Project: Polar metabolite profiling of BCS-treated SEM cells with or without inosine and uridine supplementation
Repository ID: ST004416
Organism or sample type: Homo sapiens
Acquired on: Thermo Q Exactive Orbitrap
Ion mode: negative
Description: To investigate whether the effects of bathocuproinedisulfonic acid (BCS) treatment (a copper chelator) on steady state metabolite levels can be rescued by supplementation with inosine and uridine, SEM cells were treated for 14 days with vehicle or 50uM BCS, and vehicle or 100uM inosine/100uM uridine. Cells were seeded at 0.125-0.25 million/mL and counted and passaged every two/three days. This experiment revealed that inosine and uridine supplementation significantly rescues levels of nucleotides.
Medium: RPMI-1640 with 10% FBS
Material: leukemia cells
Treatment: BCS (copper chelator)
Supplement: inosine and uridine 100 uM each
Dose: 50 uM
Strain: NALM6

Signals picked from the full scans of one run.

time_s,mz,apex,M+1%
651,338.066,1.5e5,-
651,197.998,1.4e5,-
651,326.964,9.9e4,-
652,495.043,5.1e5,20
652,365.035,3.3e5,-
652,482.047,3.2e5,-
652,744.086,3.0e5,26
652,371.538,2.0e5,-
652,353.053,2.0e5,-
652,417.053,1.7e5,-
652,170.011,1.6e5,-
652,494.047,1.1e5,-
652,236.024,9.3e4,-
652,246.975,6.2e4,-
654,408.059,5.0e5,-
654,440.998,3.5e5,-
654,578.960,3.4e5,28
654,71.014,3.3e5,-
654,193.036,3.0e5,-
654,395.027,1.9e5,-
654,407.063,1.9e5,-
654,929.302,1.9e5,45
654,128.000,1.7e5,-
654,81.046,1.5e5,-
654,406.044,1.4e5,-
654,313.020,1.3e5,-
654,254.979,1.2e5,-
654,188.021,1.1e5,-
654,170.995,9.2e4,-
654,273.061,8.4e4,-
654,284.268,6.6e4,-
654,193.008,6.3e4,-
654,115.078,6.0e4,-
655,279.036,1.2e6,12
655,426.057,5.9e5,-
655,485.060,4.9e5,16
655,497.059,1.8e5,-
655,439.019,1.5e5,-
655,467.085,1.1e5,-
655,527.069,8.6e4,-
